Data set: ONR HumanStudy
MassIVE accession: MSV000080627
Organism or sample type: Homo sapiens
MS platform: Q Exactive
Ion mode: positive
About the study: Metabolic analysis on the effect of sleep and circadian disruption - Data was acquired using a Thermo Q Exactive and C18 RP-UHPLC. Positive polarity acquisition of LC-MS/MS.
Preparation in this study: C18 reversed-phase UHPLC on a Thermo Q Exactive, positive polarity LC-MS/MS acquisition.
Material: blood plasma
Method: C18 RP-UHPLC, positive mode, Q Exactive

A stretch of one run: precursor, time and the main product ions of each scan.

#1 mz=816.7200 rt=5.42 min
strong (>30%): 184.073
medium (5-30%): 86.096 185.077
weak (<5%): 125.000 146.982 186.078

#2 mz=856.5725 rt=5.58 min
strong (>30%): 86.096 146.982 184.073
medium (5-30%): 185.077 673.515
weak (<5%): 57.071 60.082 67.054 71.074 71.086 81.071 87.100 91.055 93.071 95.086 104.108 105.071 109.102 125.000 184.050 674.518 675.526

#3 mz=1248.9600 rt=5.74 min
strong (>30%): 86.096 146.982
medium (5-30%): 184.074 597.490
weak (<5%): 69.071 71.086 81.071 87.100 95.086 575.512 598.494 666.492 932.107

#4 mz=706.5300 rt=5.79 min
strong (>30%): 184.073
medium (5-30%): 86.096 185.077
weak (<5%): 60.081 73.029 125.000 186.078

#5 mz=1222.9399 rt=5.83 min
strong (>30%): 86.096 146.982
medium (5-30%): 184.073
weak (<5%): 74.084 74.966 76.013 81.071 83.086 109.102 114.844 153.005 182.180 222.944 223.045 304.167 375.877 542.494 629.084 780.560 1127.998

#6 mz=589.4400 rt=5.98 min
strong (>30%): 589.443
weak (<5%): 186.000 240.744 337.239 367.155 400.769 410.423

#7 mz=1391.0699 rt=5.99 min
strong (>30%): 86.096 146.982 184.073
medium (5-30%): 611.514
weak (<5%): 69.071 71.073 71.086 81.070 83.086 85.102 95.086 105.987 123.118 129.066 206.923 334.207 378.152 498.862 786.668 794.585 841.463

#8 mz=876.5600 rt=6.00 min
strong (>30%): 146.982 184.073
medium (5-30%): 86.096
weak (<5%): 95.086 104.108 125.001 185.078

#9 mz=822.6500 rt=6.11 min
strong (>30%): 184.073
medium (5-30%): 86.096 146.982
weak (<5%): 60.082 125.000 185.077

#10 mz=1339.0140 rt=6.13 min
strong (>30%): 86.096 146.982 184.073
weak (<5%): 71.086 95.086 105.945 109.102 185.078 188.236 189.826 391.847 435.011 509.326 515.989 598.498 606.060 668.353 780.556 868.101

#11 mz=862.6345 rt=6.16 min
strong (>30%): 264.268
medium (5-30%): 86.096 146.982 184.074 252.268 265.271 282.278 520.509 521.512
weak (<5%): 256.268 283.285 502.499

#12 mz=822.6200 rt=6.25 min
strong (>30%): 184.073
medium (5-30%): 86.096 146.982 185.077
weak (<5%): 60.082 125.002 162.958 184.050

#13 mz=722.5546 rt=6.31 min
strong (>30%): 722.554
medium (5-30%): 87.045 184.073
weak (<5%): 146.983 319.803 514.912

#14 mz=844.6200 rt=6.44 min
strong (>30%): 86.096 146.982 184.073
weak (<5%): 50.057 57.071 71.086 83.086 87.045 95.087 97.102 185.079 188.124 219.915 286.278

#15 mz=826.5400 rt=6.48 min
strong (>30%): 86.096 146.982 184.073
medium (5-30%): 643.479
weak (<5%): 55.055 57.071 69.071 71.074 79.054 81.070 87.101 91.055 93.071 109.102 125.001 185.078 597.493

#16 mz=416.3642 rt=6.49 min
strong (>30%): 150.068 151.075 416.365
medium (5-30%): 152.083 191.107
weak (<5%): 83.086 152.070 164.084 177.093 192.112 240.879 376.277

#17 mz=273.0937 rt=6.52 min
strong (>30%): 273.094
weak (<5%): 87.045 88.025 88.076 132.122 150.104

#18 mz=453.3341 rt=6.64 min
strong (>30%): 187.037
weak (<5%): 51.008 77.005 123.922

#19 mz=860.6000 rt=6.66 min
strong (>30%): 86.096 146.982 184.073
medium (5-30%): 104.108 283.999 656.846
weak (<5%): 53.939 57.070 67.055 71.086 81.071 85.102 110.098 168.958 191.959 200.844 276.758 319.176

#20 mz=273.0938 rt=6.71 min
strong (>30%): 273.094
weak (<5%): 65.082 80.930 87.045 150.104

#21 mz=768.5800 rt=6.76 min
strong (>30%): 184.073
medium (5-30%): 86.096 125.000 146.982
weak (<5%): 60.081 185.077

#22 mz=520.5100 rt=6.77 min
strong (>30%): 67.055 69.071 83.086 93.071 95.086 264.273 280.263 502.498 503.503
medium (5-30%): 55.055 57.071 71.086 79.055 81.071 97.102 107.086 109.102 121.102 135.118 184.076 281.269 447.354

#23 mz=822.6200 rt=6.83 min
strong (>30%): 184.073
medium (5-30%): 86.096 146.982 185.077
weak (<5%): 60.082 125.001 162.958

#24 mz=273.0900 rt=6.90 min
strong (>30%): 273.094
medium (5-30%): 87.045
weak (<5%): 85.047 150.104

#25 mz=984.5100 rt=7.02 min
strong (>30%): 86.096 146.982
medium (5-30%): 597.496 780.562
weak (<5%): 69.071 71.086 73.073 76.011 81.070 83.086 85.102 95.086 109.103 146.125 250.006 598.501 721.487 782.567 947.868

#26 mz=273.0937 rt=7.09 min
strong (>30%): 273.094
weak (<5%): 87.045 88.077 149.174 158.047 201.165

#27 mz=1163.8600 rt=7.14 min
strong (>30%): 86.096 146.982 184.073
weak (<5%): 57.071 83.086 87.100 95.086 104.982 125.001 185.079 295.187 394.729

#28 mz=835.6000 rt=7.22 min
strong (>30%): 86.096 146.982 184.073
medium (5-30%): 125.000 185.077
weak (<5%): 57.071 60.082 71.074 81.071 87.045 87.100 95.086 147.988 172.096 184.051 651.529 652.540

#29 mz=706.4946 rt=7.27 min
strong (>30%): 439.203 495.266 496.269 551.329 607.390
medium (5-30%): 57.070 184.073 327.077 383.140 384.144 440.206 552.333 608.394 663.453 664.456
weak (<5%): 73.029 86.097 185.079 495.161 497.272 553.346 609.399

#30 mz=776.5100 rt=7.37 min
strong (>30%): 146.984 184.077
medium (5-30%): 86.098 125.002 185.080 593.467
weak (<5%): 57.071 60.082 67.055 81.071 95.086 186.081 594.468

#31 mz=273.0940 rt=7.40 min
strong (>30%): 273.094
weak (<5%): 87.045 88.076 223.120 233.079

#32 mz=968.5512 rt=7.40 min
strong (>30%): 86.096 146.982
medium (5-30%): 184.076 649.525
weak (<5%): 81.070 95.086 104.017 179.973 656.844

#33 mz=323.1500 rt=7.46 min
strong (>30%): 323.146
medium (5-30%): 83.086 87.045 90.977 251.128 255.060
weak (<5%): 57.071

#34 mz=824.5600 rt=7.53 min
strong (>30%): 86.096 146.982 184.073
medium (5-30%): 125.001 162.958 185.079
weak (<5%): 71.074 95.086 104.108 643.478

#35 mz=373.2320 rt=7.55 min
strong (>30%): 90.977 327.225
medium (5-30%): 165.802 181.897 328.233 355.125

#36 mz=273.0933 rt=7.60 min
strong (>30%): 273.094
weak (<5%): 87.045 90.977 115.070

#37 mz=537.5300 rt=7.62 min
strong (>30%): 281.294 282.283
medium (5-30%): 283.281 299.305 300.308
weak (<5%): 282.235
